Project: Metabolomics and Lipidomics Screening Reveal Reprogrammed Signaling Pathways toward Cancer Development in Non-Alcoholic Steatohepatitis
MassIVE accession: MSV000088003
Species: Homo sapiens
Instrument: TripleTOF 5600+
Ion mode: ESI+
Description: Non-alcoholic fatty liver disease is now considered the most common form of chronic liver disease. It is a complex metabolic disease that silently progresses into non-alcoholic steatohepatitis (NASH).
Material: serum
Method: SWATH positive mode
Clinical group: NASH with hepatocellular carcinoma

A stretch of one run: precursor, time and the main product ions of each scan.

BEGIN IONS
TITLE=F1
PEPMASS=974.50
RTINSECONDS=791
972.0575 100
970.7198 89
970.5264 58
969.2624 53
971.9155 49
366.1413 40
657.2332 37
972.3281 34
204.0876 30
972.6086 29
958.6544 27
969.1065 25
972.8157 24
971.4372 22
972.9656 22
959.9400 21
969.7302 21
965.5563 20
957.2973 20
970.0532 20
966.4345 20
951.0892 19
END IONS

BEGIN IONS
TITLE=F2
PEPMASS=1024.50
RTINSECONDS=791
1006.6384 100
1005.2639 57
657.2357 45
366.1381 42
1005.1417 39
1005.4944 38
1008.0291 38
1006.8281 37
1006.9777 36
1007.2200 29
1008.1378 28
1009.3368 26
204.0874 25
1022.8231 25
1010.4686 24
1011.2158 23
1011.9677 23
1009.7222 23
1003.8127 22
1022.5547 22
1006.0426 22
1004.9767 21
END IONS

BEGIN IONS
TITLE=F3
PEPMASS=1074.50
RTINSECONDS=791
366.1400 100
657.2265 66
1063.5396 64
204.0850 52
1065.7925 50
1059.1180 48
1061.3441 46
1056.2733 46
1051.5209 45
1061.1024 44
1058.2930 43
1051.3950 42
1071.8721 41
1059.7886 41
1074.5052 40
1069.9148 40
1067.9592 39
1056.8147 38
1059.5103 38
1066.5519 38
1057.8755 37
END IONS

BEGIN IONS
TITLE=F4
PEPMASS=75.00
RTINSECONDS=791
59.0479 100
53.0023 17
60.0502 9
61.0361 9
70.0664 8
55.0485 8
53.0354 7
69.0437 5
73.0627 5
72.9324 5
50.0169 3
60.0769 2
END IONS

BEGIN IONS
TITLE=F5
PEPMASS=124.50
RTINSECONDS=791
118.0858 100
59.0499 57
58.0657 43
73.0640 42
65.0392 37
121.0349 36
77.0389 22
93.0633 21
121.0934 19
120.0834 18
59.0718 18
79.0534 17
122.0943 17
61.0284 16
70.0657 15
100.0779 14
72.0813 14
108.0804 13
60.0459 13
93.0299 12
67.0499 12
119.0882 12
END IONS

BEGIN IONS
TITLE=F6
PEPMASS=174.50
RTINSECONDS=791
149.0261 100
144.0804 58
162.1125 48
105.0679 44
91.0517 43
170.0970 39
156.0819 36
159.0801 34
157.0959 32
117.0637 32
152.1462 32
84.9582 31
107.0831 31
152.0612 31
135.0783 30
133.0646 30
163.1143 30
77.0377 30
123.1194 29
150.0256 29
99.0438 29
163.0379 28
END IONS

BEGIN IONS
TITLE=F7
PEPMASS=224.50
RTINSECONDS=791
205.1586 100
149.0234 80
95.0854 70
175.1481 64
109.0994 55
127.0377 53
81.0694 42
69.0695 33
55.0538 33
220.1816 32
67.0536 32
193.1598 32
159.0653 30
93.0706 30
99.0431 30
147.1197 28
206.1601 27
163.0710 25
211.1681 25
79.0511 24
91.0531 24
128.0563 21
END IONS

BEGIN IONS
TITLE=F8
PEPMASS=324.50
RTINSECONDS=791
316.2483 100
315.1348 38
85.0269 28
317.2518 23
257.1750 14
316.1428 10
179.1060 10
320.2996 10
259.1707 10
305.1565 9
318.2792 7
269.1501 7
144.0970 6
313.1612 6
297.1178 6
317.1253 5
173.0703 5
135.0812 5
315.2044 5
314.1535 4
299.1409 4
277.2152 4
END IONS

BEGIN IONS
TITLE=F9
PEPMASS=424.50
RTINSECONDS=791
414.2994 100
415.3029 36
339.2655 13
327.2297 13
321.2534 10
412.2773 7
201.1619 6
158.0792 6
239.1671 5
133.0994 5
416.3120 4
417.2433 4
175.1452 4
293.2089 4
328.2326 4
405.2195 4
415.1728 4
266.1791 3
159.1134 3
189.1252 3
145.0986 3
147.1151 3
END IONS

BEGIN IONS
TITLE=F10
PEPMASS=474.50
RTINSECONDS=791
464.2798 100
470.2653 74
454.2907 41
465.2816 37
468.2680 34
471.2658 30
445.1168 28
341.0162 25
472.2681 24
448.2944 19
415.3047 18
429.0880 17
455.2886 16
414.2979 15
461.1876 14
469.2705 13
466.2760 12
221.0802 11
432.3121 11
321.2559 11
452.3027 11
462.2812 10
END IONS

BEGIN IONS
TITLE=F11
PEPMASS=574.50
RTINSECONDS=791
470.2704 100
454.2940 41
471.2731 35
568.2382 34
560.2465 25
569.2507 19
565.2348 18
472.2655 18
488.2834 15
559.2963 12
551.2939 12
455.2952 12
464.2232 11
285.1292 10
465.2275 10
561.2599 9
553.3437 9
566.2212 9
563.3446 9
529.2103 9
550.3040 8
359.1251 8
END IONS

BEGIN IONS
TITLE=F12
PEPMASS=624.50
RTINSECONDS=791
606.1910 100
345.1458 77
610.1810 70
355.0722 44
607.2084 40
174.8858 37
611.1899 32
397.0828 27
605.2997 25
608.1976 23
603.1948 23
620.3974 23
299.1432 22
612.1853 20
617.2750 19
619.3455 18
609.3613 18
613.2051 17
346.1474 17
608.2798 13
604.2720 13
381.2896 13
END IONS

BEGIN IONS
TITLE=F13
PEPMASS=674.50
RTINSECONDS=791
529.2100 100
657.2449 74
629.2222 71
665.2496 69
429.1707 63
669.2065 63
647.2316 63
547.2142 57
511.2025 54
315.1011 52
671.2138 51
464.2821 49
587.2175 39
648.2401 36
530.2105 36
482.2923 31
546.2124 31
666.2464 31
667.3787 29
658.2471 29
630.2267 28
668.4019 26
END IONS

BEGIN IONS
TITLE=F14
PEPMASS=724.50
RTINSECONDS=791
721.2149 100
719.2327 46
515.1047 41
703.2019 40
714.2039 36
722.2025 35
701.2150 34
710.1635 23
517.1142 21
499.1158 20
702.2173 20
720.2316 20
705.2306 19
311.0126 18
715.2222 17
712.1588 16
714.2816 14
704.2021 14
516.1111 13
669.1918 12
708.1485 10
706.3751 10
END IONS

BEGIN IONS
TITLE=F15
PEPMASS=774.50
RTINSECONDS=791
159.0919 100
120.0812 91
763.4033 82
129.1023 79
86.0969 64
762.9066 56
764.4069 55
758.4142 50
719.3878 44
760.2415 42
217.0831 40
761.3834 40
752.2256 40
772.4410 39
767.3904 38
761.2015 38
756.4201 38
684.3835 36
770.4094 36
732.3583 36
769.4115 35
765.4085 35
END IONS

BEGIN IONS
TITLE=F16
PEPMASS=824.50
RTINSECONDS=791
120.0813 100
159.0927 81
86.0973 71
129.1023 66
804.4319 63
819.4540 60
762.9002 57
763.4001 56
70.0655 54
806.7759 54
806.5483 43
130.0636 40
719.3921 37
816.0139 36
805.5320 34
817.0226 34
683.8749 34
822.4469 34
805.6740 32
366.1424 31
805.4380 31
84.0441 31
END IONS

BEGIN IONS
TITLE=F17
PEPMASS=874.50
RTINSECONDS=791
854.3884 100
120.0818 95
159.0931 87
129.1039 68
86.0970 68
853.2427 67
851.9498 56
870.4572 55
852.9670 52
864.2440 51
851.7998 49
855.9778 48
855.1297 47
856.9048 47
856.7669 46
871.4683 45
763.8955 45
762.9011 44
70.0656 44
854.1469 43
853.0711 42
867.4453 42
END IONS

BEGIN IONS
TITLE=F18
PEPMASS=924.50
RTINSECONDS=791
910.7875 100
908.0556 92
909.4696 90
909.3616 64
916.5054 48
913.4990 48
906.7687 46
120.0814 43
908.2391 42
657.2364 41
921.9772 39
909.7589 38
129.1031 37
366.1389 35
911.9738 34
914.4951 32
204.0875 31
907.9774 31
909.1819 30
921.5066 29
920.9598 28
911.2666 28
END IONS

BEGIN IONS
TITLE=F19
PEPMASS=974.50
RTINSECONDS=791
970.6130 100
971.9184 42
971.4837 40
972.1032 36
974.4968 33
366.1390 33
972.9950 31
657.2297 29
972.2352 28
970.8059 27
204.0858 23
969.1404 23
957.5303 21
972.5901 20
970.0851 20
972.0065 18
955.9717 16
953.2231 16
972.7584 16
963.4816 16
964.3226 16
971.0989 16
END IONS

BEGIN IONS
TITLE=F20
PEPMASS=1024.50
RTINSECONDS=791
1006.5927 100
1005.3262 49
366.1404 45
1007.9659 43
657.2381 42
1008.1956 39
1006.7838 39
1005.1170 39
1006.8777 38
1005.5179 32
1008.3644 30
204.0880 29
1005.2181 27
1003.4040 27
1003.6088 27
1007.5920 26
1004.7082 26
1013.3456 25
1008.9409 25
1010.6863 24
1006.2547 24
1011.1667 23
END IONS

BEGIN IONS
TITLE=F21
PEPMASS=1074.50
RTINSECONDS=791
366.1400 100
657.2399 93
1063.4674 54
1062.0061 52
1059.5890 49
204.0856 48
1064.5875 46
1053.0858 46
1066.4631 43
1051.6260 41
1053.3014 41
1055.3029 40
1070.7338 39
1066.0902 39
1060.5753 38
1054.5787 38
1072.0587 38
1044.5962 38
END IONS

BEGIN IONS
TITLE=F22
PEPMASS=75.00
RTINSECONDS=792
59.0482 100
53.0001 13
56.0457 10
60.0502 10
60.0792 8
61.0391 6
69.0441 6
73.0645 6
61.0284 5
54.0033 5
70.0643 5
53.0389 5
55.0347 3
72.0787 3
65.0382 2
55.0535 2
52.0282 2
51.0206 2
END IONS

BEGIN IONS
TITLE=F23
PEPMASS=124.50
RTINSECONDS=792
118.0843 100
58.0646 55
73.0623 35
93.0536 32
121.0293 29
65.0373 27
59.0476 26
114.0887 25
77.0362 21
115.0527 15
70.0648 15
72.0813 14
122.0568 14
55.0531 13
59.0729 12
119.0861 12
108.0790 11
107.0702 11
58.0309 11
99.0438 11
109.0067 10
91.0565 9
END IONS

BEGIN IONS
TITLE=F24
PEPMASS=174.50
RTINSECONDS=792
149.0219 100
127.0347 71
84.9575 59
170.0946 51
107.0477 50
156.0864 49
73.0645 49
91.0523 47
135.0856 47
161.1008 46
162.1144 43
155.0813 42
135.0401 39
145.0816 38
114.9605 38
117.0709 38
111.0918 37
133.1000 37
131.0801 37
99.0438 36
114.8907 35
171.1448 34
END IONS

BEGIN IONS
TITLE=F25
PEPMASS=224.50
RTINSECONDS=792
149.0217 100
175.1472 78
205.1598 69
95.0837 60
193.1581 47
81.0690 41
109.0999 39
67.0530 36
211.1674 35
220.1808 32
207.1576 32
119.0856 27
217.1048 25
55.0537 22
219.1684 22
145.0973 22
69.0687 21
163.0787 21
147.1145 20
141.0016 19
133.1012 18
127.0378 18
END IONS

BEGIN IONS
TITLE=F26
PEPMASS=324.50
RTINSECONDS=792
316.2461 100
315.1346 58
85.0286 38
317.2495 26
257.1719 13
318.2721 13
179.1052 12
316.1414 11
259.1699 10
308.2228 8
305.1738 7
227.1213 6
301.1414 6
255.1160 6
320.2922 6
319.1637 6
269.1758 5
231.1119 5
293.2094 5
311.1676 5
173.0750 5
177.1183 5
END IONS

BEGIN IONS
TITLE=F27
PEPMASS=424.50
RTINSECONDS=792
414.2990 100
415.3034 30
339.2667 15
327.2288 15
321.2558 9
201.1629 7
416.3076 6
412.2853 5
340.2739 5
185.1243 4
213.1650 4
159.1148 3
328.2359 3
175.1466 3
147.1146 3
415.1604 3
341.0190 3
161.1321 3
341.2644 3
158.0795 3
205.1242 3
149.1292 3
END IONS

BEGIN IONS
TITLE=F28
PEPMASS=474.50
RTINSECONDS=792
464.2850 100
470.2692 61
454.2942 39
341.0159 35
465.2873 34
468.2737 32
471.2747 27
415.3068 24
445.1212 24
339.2651 20
414.3043 18
429.0923 16
455.3033 15
412.2840 12
466.3004 12
448.3046 11
431.0937 10
467.2039 10
447.1167 10
457.1751 9
221.0828 9
463.2769 8
END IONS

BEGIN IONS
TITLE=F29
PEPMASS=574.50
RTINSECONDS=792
470.2675 100
454.2912 39
471.2743 29
560.2455 24
568.2451 21
565.2293 19
566.2344 17
472.2742 16
464.2163 13
455.3000 12
359.1240 11
488.2834 11
465.2200 11
563.3324 10
561.2710 10
341.1117 10
529.2106 10
564.3197 10
559.2738 10
569.2393 10
462.2744 9
555.3193 8
END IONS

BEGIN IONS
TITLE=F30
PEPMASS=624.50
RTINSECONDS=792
606.1858 100
610.1879 59
345.1432 58
612.1788 49
611.1855 47
355.0688 47
397.0810 46
174.8856 39
608.1877 30
603.2784 28
607.1909 27
614.3696 25
609.3718 25
356.0703 23
616.4047 22
603.1870 21
415.3185 20
613.1813 19
609.1952 19
620.3948 18
299.1372 17
346.1489 16
END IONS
